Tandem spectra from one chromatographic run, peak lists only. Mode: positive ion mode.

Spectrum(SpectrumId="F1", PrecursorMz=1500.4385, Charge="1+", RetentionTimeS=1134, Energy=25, mz=np.array([369.3509,761.7056,760.7016,161.1321,762.7062,147.1166,135.1168,109.1014,81.0702,243.2106,175.1475,149.1324,95.0858,189.1631,203.1792,215.1789,287.2735,259.2420,257.2261,759.6997,121.1011,229.1945,123.1170,392.3581,111.1168,97.1013,273.2564,163.1479]), intensity=np.array([999,186,143,142,134,117,104,75,74,71,68,56,53,49,46,46,45,42,40,37,37,34,32,32,31,30,30,29]))

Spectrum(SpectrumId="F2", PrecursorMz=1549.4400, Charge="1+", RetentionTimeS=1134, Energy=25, mz=np.array([785.7125,786.7157,417.3692,418.3735,812.7305,811.7242,369.3535,215.1234,370.3532,149.1315,81.0701,161.1330]), intensity=np.array([999,960,240,81,37,29,23,16,12,11,11,11]))

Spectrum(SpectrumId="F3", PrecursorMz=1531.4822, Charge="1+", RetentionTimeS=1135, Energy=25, mz=np.array([383.3662,369.3507,301.2884,313.2881,287.2727,161.1320,175.1480,147.1166,189.1635,135.1164,95.0858,109.1012,149.1321,243.2093,203.1791,229.1948,163.1477,97.1015,257.2247,233.2257,123.1168,81.0702,259.2419,217.1943,271.2412,111.1165,177.1629,215.1782]), intensity=np.array([999,692,301,98,91,77,73,69,68,63,51,50,45,42,40,39,38,37,37,33,33,30,28,28,28,25,24,24]))

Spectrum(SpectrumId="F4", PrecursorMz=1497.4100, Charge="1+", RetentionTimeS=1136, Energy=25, mz=np.array([760.7001,759.6967,391.3536,392.3569,369.3509,370.3553,761.6993,800.7218,161.1320,801.7238]), intensity=np.array([999,969,280,91,39,19,12,12,11,11]))

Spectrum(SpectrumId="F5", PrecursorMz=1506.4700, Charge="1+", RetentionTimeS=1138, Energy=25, mz=np.array([369.3508,370.3545,383.3664,161.1322,147.1166,135.1166,384.3699,301.2892,243.2081,175.1480,149.1320,189.1634,287.2733,233.2256,203.1782,259.2400,215.1785,95.0854,217.1946,229.1954,179.1790,109.1010,247.2415,219.2097,205.1949,125.1323,257.2263,97.1011]), intensity=np.array([999,375,221,104,78,77,76,65,53,53,49,46,45,40,37,37,37,35,33,31,30,27,27,24,23,22,22,22]))

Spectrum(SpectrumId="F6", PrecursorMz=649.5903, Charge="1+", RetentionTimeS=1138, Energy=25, mz=np.array([649.5864,95.0858,161.1322,135.1167,109.1013,367.3351,81.0703,149.1323,85.1015,175.1478,121.1011,147.1166,257.2261,201.1632,189.1634,215.1790,163.1479,203.1792,107.0857,123.1169,159.1164,133.1010,83.0859,243.2103,145.1009,111.1170,229.1953,217.1946]), intensity=np.array([999,148,141,131,128,123,116,113,108,105,92,89,86,84,74,73,73,65,59,59,55,53,53,52,49,47,45,42]))

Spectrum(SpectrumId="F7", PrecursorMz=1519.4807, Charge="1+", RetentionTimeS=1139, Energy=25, mz=np.array([369.3507,383.3660,161.1321,301.2877,135.1170,175.1475,147.1167,149.1323,95.0857,287.2734,189.1634,370.3546,229.1942,109.1014,259.2419,203.1797,215.1784,243.2126,97.1013,123.1169,205.1943,233.2259,257.2263,247.2415,371.3643,163.1486,313.2876,81.0703]), intensity=np.array([999,314,108,91,82,76,71,57,54,48,47,46,43,41,38,37,34,34,33,33,31,30,30,29,26,26,24,24]))

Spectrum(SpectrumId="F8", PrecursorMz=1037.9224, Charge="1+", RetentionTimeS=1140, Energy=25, mz=np.array([1037.9215,671.5720,755.6660,389.3374,643.5397,699.6069,645.5597,727.6288,305.2447]), intensity=np.array([999,132,68,18,11,10,8,7,5]))

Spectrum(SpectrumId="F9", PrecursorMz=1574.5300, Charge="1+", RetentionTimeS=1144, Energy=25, mz=np.array([369.3508,370.3542,161.1325,147.1165,135.1167,243.2107,175.1471,149.1325,287.2726,189.1643,203.1789,233.2264,95.0860,121.1013,259.2419,109.1014,219.2108,257.2263,215.1789,111.1171,123.1170,81.0703,97.1015,179.1803,247.2406,165.1637,217.1949,83.0859]), intensity=np.array([999,326,101,99,68,54,53,47,41,40,38,34,33,33,32,28,28,27,27,26,25,24,23,22,22,21,19,17]))

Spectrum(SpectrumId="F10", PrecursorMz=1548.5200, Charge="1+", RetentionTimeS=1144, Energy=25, mz=np.array([369.3508,370.3542,161.1322,147.1165,135.1166,243.2103,175.1477,95.0857,203.1790,149.1325,215.1788,259.2418,189.1636,233.2252,109.1013,287.2732,257.2259,81.0703,121.1012,111.1167,165.1638,247.2419,97.1015,273.2563,133.1011,217.1954,219.2099,163.1479]), intensity=np.array([999,345,95,93,78,56,52,40,40,39,36,35,34,34,33,33,29,28,24,21,21,19,19,19,19,18,18,18]))

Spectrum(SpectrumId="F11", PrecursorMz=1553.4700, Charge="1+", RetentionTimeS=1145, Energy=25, mz=np.array([788.7315,787.7284,419.3850,420.3888,369.3506,370.3542,789.7335,161.1329]), intensity=np.array([999,969,245,74,33,15,13,12]))

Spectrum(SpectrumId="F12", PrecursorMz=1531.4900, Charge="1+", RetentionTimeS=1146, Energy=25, mz=np.array([369.3508,370.3542,161.1326,147.1166,135.1168,81.0703,175.1481,149.1324,109.1013,243.2090,95.0857,259.2423,203.1796,215.1794,233.2267,121.1013,257.2265,229.1946,97.1014,189.1635,287.2738,123.1171,133.1013,273.2582,165.1638,179.1788,163.1481,111.1170]), intensity=np.array([999,327,139,135,115,82,76,74,73,72,68,48,48,48,47,40,36,34,33,33,32,32,31,30,28,27,26,25]))

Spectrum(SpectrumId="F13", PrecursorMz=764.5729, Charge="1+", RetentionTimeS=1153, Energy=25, mz=np.array([102.1279,184.0729,95.0855,81.0700,161.1324,467.4082,109.1019,623.4966,575.5038,135.1167,493.4269,215.0810,198.7889]), intensity=np.array([999,43,29,18,17,17,16,15,14,12,11,11,10]))

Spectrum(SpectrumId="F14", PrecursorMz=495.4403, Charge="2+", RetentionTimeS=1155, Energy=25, mz=np.array([495.4398,439.2024,336.8021,318.7911,383.1396,95.0857,109.1012,436.8921,183.1741,395.8514,85.1016,83.0861,81.0702,319.8005,123.1171,211.2053,216.9225,377.8419,239.2364,327.0782,97.1013,378.8499,440.2065,454.8997,80.9481,359.8176,337.8091,137.1323]), intensity=np.array([999,411,303,192,164,144,123,91,89,86,80,64,60,52,51,49,47,42,42,37,35,33,28,25,23,23,23,23]))

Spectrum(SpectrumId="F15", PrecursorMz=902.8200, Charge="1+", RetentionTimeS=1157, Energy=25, mz=np.array([603.5333,265.2520,95.0858,109.1014,83.0858,97.1016,575.5030,81.0703,135.1166,121.1011,339.2887,577.5159,247.2407,631.5626,629.5449,111.1167,123.1165,601.5192,149.1323,605.5465,163.1478]), intensity=np.array([999,85,66,46,45,43,42,41,37,35,33,31,27,27,25,24,22,20,17,14,11]))

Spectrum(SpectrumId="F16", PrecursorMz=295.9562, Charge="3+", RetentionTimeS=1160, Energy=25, mz=np.array([90.9769,80.9481,278.2191,279.2303,107.9669,82.9451,295.9560,215.3965,278.1816,95.0858,81.0706,260.2104,261.2190]), intensity=np.array([999,56,50,37,29,20,17,13,13,12,12,11,11]))

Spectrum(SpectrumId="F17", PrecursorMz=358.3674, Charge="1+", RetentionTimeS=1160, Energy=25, mz=np.array([358.3672,96.9219,80.9481,90.9768,147.1400,102.1282,107.9673,170.0613,97.1014,340.3551,306.8456]), intensity=np.array([999,16,16,15,7,7,6,6,6,6,5]))

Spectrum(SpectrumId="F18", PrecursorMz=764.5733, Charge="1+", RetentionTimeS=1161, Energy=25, mz=np.array([102.1279,184.0729,161.1320,81.0703,109.1010,95.0859,121.1013,368.3401,189.1633,201.1642,367.3350,258.2293,163.1485,135.1168,107.0853,467.4089,149.1314,93.0704,215.1783,493.4263,257.2264,175.1485,147.1167,133.1013,303.7878,349.6862,155.8751]), intensity=np.array([999,53,50,43,43,41,38,34,28,28,26,26,23,23,22,21,20,19,19,17,17,17,16,15,14,14,13]))

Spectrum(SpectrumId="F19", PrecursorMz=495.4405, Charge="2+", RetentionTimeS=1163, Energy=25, mz=np.array([495.4403,439.2023,336.8021,318.7917,383.1404,95.0858,436.8900,109.1014,183.1742,395.8504,85.1016,81.0702,211.2056,123.1171,216.9225,319.8003,378.8497,97.1014,377.8403,83.0858,369.8015,239.2365,454.9007,337.8100,90.9768,327.0795,111.1170,440.2045]), intensity=np.array([999,393,342,193,146,142,110,107,98,84,82,68,56,52,50,49,49,49,48,48,39,39,35,33,32,30,28,24]))

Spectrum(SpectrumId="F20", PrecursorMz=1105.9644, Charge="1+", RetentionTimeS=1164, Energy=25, mz=np.array([1105.9629,737.6190,738.6193,213.7938,369.3502]), intensity=np.array([999,333,8,7,7]))

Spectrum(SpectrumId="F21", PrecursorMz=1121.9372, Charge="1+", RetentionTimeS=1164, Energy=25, mz=np.array([753.6393,1021.0258,349.1104,85.1062]), intensity=np.array([999,912,897,710]))

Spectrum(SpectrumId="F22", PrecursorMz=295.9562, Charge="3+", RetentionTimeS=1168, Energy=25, mz=np.array([90.9769,80.9482,278.2194,279.2329,107.9669,295.9570,213.9625,82.9453,278.1843,236.9072,301.8499,278.2494]), intensity=np.array([999,53,44,32,26,24,22,19,14,14,13,10]))

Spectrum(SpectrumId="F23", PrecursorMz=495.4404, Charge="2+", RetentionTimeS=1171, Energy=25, mz=np.array([495.4400,439.2026,336.8020,318.7918,383.1397,95.0857,436.8896,109.1013,183.1739,395.8516,81.0703,85.1015,319.7983,83.0859,377.8422,123.1169,211.2055,97.1014,216.9219,239.2366,454.9018,378.8494,327.0777,440.2068,369.7992,359.8169,137.1320,337.8080]), intensity=np.array([999,380,303,189,164,151,108,103,91,77,74,73,64,60,55,53,41,39,37,35,35,34,31,30,28,28,27,25]))

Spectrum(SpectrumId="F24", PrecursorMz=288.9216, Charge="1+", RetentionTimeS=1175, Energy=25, mz=np.array([90.9770,220.9341,127.0390,271.1687,109.0285,80.9482,218.1979,81.0701,95.0854,261.1855,145.1007,135.1170,82.9451,231.0596,271.2022,133.1013,109.1011,81.0341,236.2097,159.1166,280.9920,271.2397,161.0945,130.0388]), intensity=np.array([999,548,48,42,40,27,22,21,16,14,14,14,13,13,12,12,12,12,12,12,11,11,11,10]))

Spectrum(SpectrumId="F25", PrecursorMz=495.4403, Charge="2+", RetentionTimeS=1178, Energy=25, mz=np.array([495.4399,439.2025,336.8018,318.7912,383.1393,95.0857,109.1012,436.8916,395.8515,85.1015,81.0703,183.1745,83.0861,319.8000,377.8410,97.1016,239.2365,216.9224,211.2056,378.8496,123.1168,327.0780,454.9015,440.2058,337.8091,137.1320,90.9770,354.8146]), intensity=np.array([999,341,315,219,143,129,117,100,98,86,79,71,69,66,59,45,40,40,40,37,35,35,35,29,27,26,24,24]))

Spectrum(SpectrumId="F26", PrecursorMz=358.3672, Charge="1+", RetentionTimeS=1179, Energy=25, mz=np.array([358.3672,96.9217,340.3547,80.9482,90.9771,106.0863,107.9667,88.1124]), intensity=np.array([999,16,16,14,8,8,6,5]))

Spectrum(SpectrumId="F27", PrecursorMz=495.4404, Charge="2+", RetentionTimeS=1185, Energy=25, mz=np.array([495.4401,336.8019,439.2021,318.7917,383.1408,95.0858,436.8902,395.8517,109.1014,183.1742,81.0704,85.1014,377.8413,83.0858,319.8010,211.2054,123.1169,378.8482,337.8109,239.2364,97.1015,454.9008,440.2068,80.9482,327.0798,369.7993,216.9222,137.1323]), intensity=np.array([999,339,332,208,149,130,117,108,99,84,79,75,59,55,48,37,37,36,35,35,35,34,34,33,32,31,29,27]))

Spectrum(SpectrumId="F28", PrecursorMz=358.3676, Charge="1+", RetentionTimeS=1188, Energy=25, mz=np.array([358.3673,96.9219,80.9481,340.3554,217.8812,102.1281,164.9199,107.9666,83.0859,170.0565,88.1124,87.0442,184.9620]), intensity=np.array([999,16,15,14,7,7,6,6,5,5,5,5,5]))

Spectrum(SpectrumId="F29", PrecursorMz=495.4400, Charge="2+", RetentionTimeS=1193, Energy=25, mz=np.array([495.4398,439.2024,336.8020,318.7913,436.8908,95.0858,383.1407,395.8517,109.1015,183.1738,85.1014,319.7984,81.0706,83.0859,377.8422,454.9010,378.8506,440.2052,123.1167,211.2053,216.9225,337.8107,239.2368,97.1013,359.8175,369.8002,327.0768,354.8103]), intensity=np.array([999,420,392,246,168,143,142,138,110,98,82,78,72,64,63,61,58,50,48,47,43,40,37,36,34,33,30,29]))

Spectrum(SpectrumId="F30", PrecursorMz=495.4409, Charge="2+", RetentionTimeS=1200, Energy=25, mz=np.array([495.4400,439.2026,336.8018,318.7914,383.1396,436.8913,95.0858,109.1014,395.8517,183.1741,81.0702,85.1017,377.8402,319.7990,378.8479,83.0861,97.1014,454.9016,496.9490,337.8107,123.1163,239.2369,440.2065,211.2058,216.9225,369.7992,327.0783,354.8136]), intensity=np.array([999,394,387,250,162,140,138,115,111,90,88,80,77,74,66,64,47,43,43,43,42,42,41,40,40,33,32,29]))

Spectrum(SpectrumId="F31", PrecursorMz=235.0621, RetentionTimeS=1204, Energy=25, mz=np.array([217.1946,98.9191,218.1101,95.0857,121.1012,133.1010,107.9668,135.1172,109.1013,175.1479,161.1318,147.1166,81.0703,123.1168,107.0858,90.9769,217.1582,119.0854,137.0959,189.1639,82.9454,217.1225,149.1328,93.0703,137.1324,151.1115,174.0841,151.1478]), intensity=np.array([999,507,481,257,211,208,202,185,177,177,154,152,150,133,120,119,115,110,100,99,96,88,78,76,74,68,65,64]))

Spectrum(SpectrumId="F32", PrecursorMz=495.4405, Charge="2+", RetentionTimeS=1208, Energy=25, mz=np.array([495.4398,336.8018,439.2022,318.7912,383.1392,95.0859,436.8905,395.8512,109.1012,183.1741,377.8420,85.1014,319.8000,83.0859,81.0704,378.8485,454.9016,123.1165,97.1012,327.0775,354.8139,239.2365,216.9227,337.8107,369.7991,211.2054,440.2063,387.8106]), intensity=np.array([999,393,362,280,157,154,149,128,106,95,82,78,72,59,57,48,48,43,42,40,40,39,39,38,34,34,33,28]))

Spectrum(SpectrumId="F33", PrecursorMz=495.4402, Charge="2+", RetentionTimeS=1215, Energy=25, mz=np.array([495.4400,336.8019,439.2021,318.7914,383.1398,95.0857,436.8904,109.1011,395.8522,85.1015,183.1740,319.7996,377.8412,81.0703,378.8481,83.0859,97.1016,216.9220,211.2052,454.9021,337.8107,123.1169,239.2367,369.8007,354.8127,327.0778,440.2075,90.9768]), intensity=np.array([999,415,393,293,159,148,135,130,122,88,85,79,71,59,55,52,50,49,48,44,41,40,36,36,36,32,27,27]))

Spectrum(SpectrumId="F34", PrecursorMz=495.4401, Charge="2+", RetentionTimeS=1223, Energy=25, mz=np.array([495.4401,336.8021,439.2023,318.7916,436.8910,383.1391,95.0858,395.8511,109.1014,183.1739,319.7990,85.1015,81.0703,377.8401,378.8478,454.9014,83.0859,97.1013,216.9226,123.1165,239.2370,440.2078,337.8102,211.2054,354.8136,90.9769,80.9483,387.8123]), intensity=np.array([999,445,377,282,179,147,118,116,100,90,80,73,71,70,61,56,56,49,49,46,45,43,41,34,31,30,27,24]))

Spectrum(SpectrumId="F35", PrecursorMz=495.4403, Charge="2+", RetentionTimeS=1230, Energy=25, mz=np.array([495.4400,336.8020,439.2027,318.7915,436.8904,95.0857,383.1400,395.8518,109.1014,183.1743,319.7980,377.8401,85.1015,81.0702,378.8478,83.0858,123.1168,216.9229,454.9020,97.1012,239.2364,211.2053,440.2080,354.8112,90.9767,359.8171,369.8014,387.8122]), intensity=np.array([999,399,370,297,161,157,142,122,109,97,84,74,72,72,60,55,54,48,41,39,39,39,36,36,32,31,30,30]))

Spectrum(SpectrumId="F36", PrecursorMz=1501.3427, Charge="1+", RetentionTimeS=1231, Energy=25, mz=np.array([369.3512,147.1169,213.9789,161.1325,135.1165,95.0860,175.1480,243.2109,81.0700,109.1012,149.1322,1160.6555,105.0699,907.5690,201.1644,730.8006,1401.0406,165.1643,120.7447,419.1098,814.0943,189.1644,359.0307,93.7287,225.1284,116.7822,83.4915,91.0483]), intensity=np.array([999,202,175,173,153,137,132,92,85,79,72,67,67,67,66,66,65,62,62,59,58,58,58,57,54,52,49,46]))

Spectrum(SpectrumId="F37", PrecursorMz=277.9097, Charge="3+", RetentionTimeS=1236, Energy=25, mz=np.array([90.9770,80.9483,107.9671,243.1223,260.1668,260.2063,82.9452,243.0873,216.3550,261.2212,260.1315,79.0548,242.1983,243.1583]), intensity=np.array([999,46,37,34,25,23,14,14,14,12,12,11,11,11]))

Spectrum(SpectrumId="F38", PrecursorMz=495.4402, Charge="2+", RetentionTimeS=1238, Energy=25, mz=np.array([495.4401,336.8018,439.2026,318.7914,436.8908,95.0857,383.1390,109.1013,395.8507,183.1741,85.1016,81.0702,377.8410,319.7997,83.0858,378.8491,97.1015,123.1167,454.8994,216.9225,239.2362,337.8112,369.8007,90.9768,211.2058,496.9489,440.2065,327.0784]), intensity=np.array([999,431,415,298,180,147,146,135,107,98,93,89,77,67,60,56,54,49,49,48,46,43,42,41,38,37,35,32]))

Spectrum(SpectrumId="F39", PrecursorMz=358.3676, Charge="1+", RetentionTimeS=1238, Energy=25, mz=np.array([358.3673,96.9220,80.9483,90.9768,340.3548,164.9198,269.8768,217.2680,261.1411,251.0311,241.9346,188.0158,301.8073,198.0786,169.8510,77.0563,154.1308]), intensity=np.array([999,29,12,12,10,8,7,7,7,7,6,6,6,6,6,6,5]))

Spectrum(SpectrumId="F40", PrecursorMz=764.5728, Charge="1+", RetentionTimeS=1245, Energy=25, mz=np.array([102.1279,467.4083,214.8662,184.0735,90.9769,80.9479,625.9457,97.1014]), intensity=np.array([999,33,31,18,16,14,12,11]))

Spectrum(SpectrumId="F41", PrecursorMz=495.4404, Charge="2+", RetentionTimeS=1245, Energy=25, mz=np.array([495.4398,336.8021,439.2026,318.7915,436.8907,383.1399,95.0857,395.8520,109.1012,319.7999,183.1738,85.1016,81.0702,377.8423,216.9222,378.8484,83.0859,123.1164,327.0766,239.2365,97.1010,211.2050,369.8012,440.2072,454.9016,90.9768,354.8119,337.8091]), intensity=np.array([999,458,377,281,165,149,145,132,118,104,94,80,79,77,74,70,59,45,44,44,43,40,39,38,37,34,34,32]))

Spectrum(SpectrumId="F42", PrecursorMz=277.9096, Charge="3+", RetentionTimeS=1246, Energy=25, mz=np.array([90.9769,107.9668,243.1224,260.1651,80.9481,260.2052,82.9453,232.1680,277.9120,91.8856,121.1004,609.9341,192.6904,378.4853]), intensity=np.array([999,40,36,33,29,20,17,13,12,11,11,10,10,10]))

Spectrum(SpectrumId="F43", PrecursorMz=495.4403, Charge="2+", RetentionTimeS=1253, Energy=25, mz=np.array([495.4401,336.8019,439.2025,318.7916,383.1394,436.8908,95.0859,395.8515,109.1015,85.1015,183.1740,377.8410,378.8499,81.0702,319.8001,83.0859,216.9217,454.9015,123.1166,337.8094,239.2366,440.2063,97.1013,327.0784,90.9768,369.7983,359.8184,211.2047]), intensity=np.array([999,426,365,290,160,154,141,113,109,90,88,73,63,61,60,53,52,46,44,44,42,41,36,36,35,35,33,28]))

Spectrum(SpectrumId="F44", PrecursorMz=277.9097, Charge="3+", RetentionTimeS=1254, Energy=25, mz=np.array([90.9769,107.9670,243.1234,260.1662,80.9484,260.2067,82.9452,261.2206,135.1160,95.0860,87.9362,147.0627]), intensity=np.array([999,45,35,30,28,17,16,12,11,11,10,10]))

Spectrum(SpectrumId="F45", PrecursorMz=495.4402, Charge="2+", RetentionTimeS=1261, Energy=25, mz=np.array([495.4403,336.8019,439.2025,318.7915,436.8908,383.1400,395.8507,95.0857,109.1013,183.1741,377.8394,319.7998,85.1014,378.8505,216.9219,81.0704,123.1169,83.0861,454.9033,97.1013,369.7988,90.9769,337.8107,211.2057,239.2374,496.9504,80.9481,354.8138]), intensity=np.array([999,475,372,293,158,141,134,126,106,94,94,92,74,70,70,64,56,55,49,48,47,41,38,36,35,34,31,30]))

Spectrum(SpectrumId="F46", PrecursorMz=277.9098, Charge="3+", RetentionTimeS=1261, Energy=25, mz=np.array([90.9770,80.9482,107.9670,243.1228,260.1665,213.9907,260.2055,243.2123,301.8094,243.0873]), intensity=np.array([999,35,27,25,24,23,15,11,11,10]))

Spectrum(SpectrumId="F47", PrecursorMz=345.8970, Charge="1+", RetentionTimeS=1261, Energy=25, mz=np.array([90.9770,277.9094,158.9636,302.0172,80.9480,82.9455,135.0025,107.9670,112.0991,217.8993,170.0566,303.8886]), intensity=np.array([999,135,54,35,34,23,15,14,13,12,12,11]))

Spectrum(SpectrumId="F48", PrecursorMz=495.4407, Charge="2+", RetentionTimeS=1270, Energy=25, mz=np.array([495.4398,336.8017,439.2024,318.7916,383.1401,95.0859,436.8910,109.1015,395.8505,216.9225,85.1016,183.1740,90.9768,377.8409,378.8500,83.0862,81.0703,319.7999,123.1167,239.2362,97.1012,454.9024,80.9481,211.2052,440.2043,226.9509,387.8120,337.8085]), intensity=np.array([999,404,400,264,186,155,138,113,113,98,84,82,75,74,68,66,64,62,54,53,47,44,41,40,40,38,34,30]))

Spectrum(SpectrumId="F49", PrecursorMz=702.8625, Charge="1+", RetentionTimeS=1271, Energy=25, mz=np.array([226.9509,362.9255,158.9637,430.9131,294.9382,90.9769,184.0728,133.0860,89.0599,304.8947,177.1117]), intensity=np.array([999,225,125,74,61,56,45,27,26,13,11]))

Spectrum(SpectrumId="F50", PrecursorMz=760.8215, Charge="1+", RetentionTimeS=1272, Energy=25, mz=np.array([184.0729,226.9510,216.9224,352.8971,420.8843,362.9251,86.0968,158.9637,198.9562,185.0761,430.9139,334.9303,90.9769,124.9996,294.9387]), intensity=np.array([999,213,114,85,48,30,29,25,18,18,14,14,14,13,12]))

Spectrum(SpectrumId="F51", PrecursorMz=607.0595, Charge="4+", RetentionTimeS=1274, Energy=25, mz=np.array([140.1431,763.0310,495.2649,551.3271,763.3654,1074.4775,762.6981,1074.9771,1073.9769,763.6990,1075.4741,141.1466,216.9223,226.9509,607.0648,764.0317,1004.9080,439.2037,1005.4042,1004.4089,89.0600,133.0855,83.0858,288.9215,763.5309,1075.9675,84.0811,177.1121]), intensity=np.array([999,482,425,405,366,339,269,248,241,167,99,86,70,65,62,40,37,35,32,32,25,24,21,19,17,17,14,13]))

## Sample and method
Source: Homo sapiens
Mass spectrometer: ABI Sciex 6600 TripleTOF
Strain: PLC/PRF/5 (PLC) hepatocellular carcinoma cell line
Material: Cultured cells
Genotype: circLARP2 knockout
Run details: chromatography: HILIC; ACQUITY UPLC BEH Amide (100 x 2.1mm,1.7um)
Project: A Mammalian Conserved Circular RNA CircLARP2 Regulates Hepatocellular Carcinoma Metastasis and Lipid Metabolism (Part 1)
